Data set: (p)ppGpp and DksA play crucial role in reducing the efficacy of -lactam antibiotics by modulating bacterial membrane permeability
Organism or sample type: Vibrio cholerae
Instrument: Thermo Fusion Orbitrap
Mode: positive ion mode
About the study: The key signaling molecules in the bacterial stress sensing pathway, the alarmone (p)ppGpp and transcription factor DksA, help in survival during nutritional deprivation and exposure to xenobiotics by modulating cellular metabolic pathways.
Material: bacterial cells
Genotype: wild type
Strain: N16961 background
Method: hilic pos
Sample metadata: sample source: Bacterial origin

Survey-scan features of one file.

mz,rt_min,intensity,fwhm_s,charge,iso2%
620.4416,5.82,8.8e3,11,-,-
437.6424,5.82,8.5e3,11,-,-
400.6705,5.82,8.3e3,11,-,-
361.7124,5.82,8.2e3,12,-,-
526.5401,5.82,7.4e3,9,-,-
421.6683,5.82,7.2e3,9,-,-
365.7074,5.82,6.8e3,9,-,-
329.1727,5.82,6.2e3,14,-,-
160.9014,5.85,7.0e4,20,-,-
207.0976,5.85,2.8e4,11,-,-
178.9508,5.85,2.7e4,7,-,-
199.1917,5.85,2.5e4,39,-,-
226.8208,5.85,1.2e4,32,-,-
278.9519,5.85,1.2e4,34,-,-
338.8424,5.85,1.1e4,7,-,-
250.8079,5.85,9.9e3,12,-,-
354.0789,5.85,8.1e3,7,-,-
132.0656,5.85,7.7e3,30,-,-
152.8882,5.85,7.0e3,9,-,-
244.2496,5.85,6.4e3,18,-,-
304.7481,5.85,6.4e3,12,-,-
223.1189,5.88,7.1e4,11,-,-
178.8735,5.88,3.8e4,20,-,-
262.9121,5.88,3.8e4,11,-,-
251.9671,5.88,3.7e4,11,-,-
275.1602,5.88,2.3e4,9,-,-
242.7948,5.88,2.2e4,20,-,-
336.8447,5.88,2.2e4,9,-,-
191.1028,5.88,1.8e4,21,-,-
246.9381,5.88,1.8e4,9,-,-
96.9279,5.88,1.8e4,23,-,-
169.0374,5.88,1.6e4,123,-,-
224.9562,5.88,1.6e4,9,-,-
320.8708,5.88,1.5e4,9,-,-
289.9231,5.88,1.4e4,7,-,-
200.1281,5.88,1.2e4,7,-,-
235.9932,5.88,1.1e4,7,-,-
228.8179,5.88,1.1e4,14,-,-
394.8033,5.88,9.9e3,7,-,-
410.7773,5.88,9.0e3,7,-,-
542.0682,5.88,8.9e3,7,-,-
113.0710,5.88,7.5e3,16,-,-
486.7073,5.88,6.5e3,7,-,-
225.2075,5.88,6.0e3,11,-,-
306.3003,5.88,6.0e3,16,-,-
786.1644,5.91,9.1e4,7,1,-
139.0979,5.91,7.5e4,9,-,-
261.1445,5.91,7.3e4,11,1,-
348.1766,5.91,2.2e4,11,-,-
78.9558,5.91,2.0e4,23,-,-
104.9924,5.91,1.6e4,48,-,-
85.0762,5.91,1.3e4,16,-,-
299.1004,5.91,1.1e4,7,-,-
162.8995,5.91,9.5e3,20,-,-
217.1071,5.91,8.1e3,135,-,-
143.0816,5.94,8.6e4,7,-,-
810.1330,5.94,5.7e4,7,-,-
235.1441,5.94,4.3e4,7,-,-
171.1128,5.94,1.7e4,11,-,-
344.0912,5.94,1.5e4,9,-,-
255.1339,5.94,1.3e4,7,-,-
213.0870,5.94,1.0e4,7,-,-
248.1857,5.94,9.8e3,21,-,-
290.2690,5.94,8.1e3,146,-,-
309.2466,5.94,7.1e3,25,-,-
355.0114,5.97,9.5e4,11,1,62
248.8965,5.97,9.2e4,5,-,-
322.8290,5.97,7.4e4,5,-,-
232.9225,5.97,6.0e4,5,-,-
768.1223,5.97,5.2e4,7,-,-
306.8551,5.97,4.4e4,7,-,-
392.9674,5.97,3.5e4,9,-,-
359.0072,5.97,3.3e4,9,-,-
246.1813,5.97,2.4e4,7,-,-
390.9882,5.97,2.1e4,7,-,-
394.9645,5.97,2.0e4,7,-,-
392.9851,5.97,2.0e4,7,-,-
396.9630,5.97,1.7e4,7,-,-
430.9232,5.97,1.7e4,9,-,-
432.9205,5.97,1.3e4,7,-,-
290.8816,5.97,1.2e4,12,-,-
375.1875,5.97,9.9e3,9,-,-
164.0932,5.97,9.5e3,7,-,-
264.2533,5.97,8.6e3,39,-,-
193.0819,6.00,8.1e4,7,-,-
470.0474,6.00,4.0e4,7,-,-
702.0922,6.00,2.5e4,7,-,-
334.1609,6.00,1.7e4,11,-,-
220.0816,6.03,1.0e5,11,-,-
620.0170,6.03,9.3e4,7,-,-
262.0922,6.03,7.5e4,9,-,-
189.1234,6.03,5.8e4,11,-,-
448.9350,6.03,4.4e4,5,-,-
673.9464,6.03,4.2e4,7,-,-
138.0550,6.03,3.9e4,13,-,-
500.0579,6.03,3.7e4,9,-,-
356.1219,6.03,3.7e4,11,-,-
376.1018,6.03,3.0e4,18,-,-
323.0639,6.03,3.0e4,5,-,-
227.1027,6.03,2.7e4,11,-,-
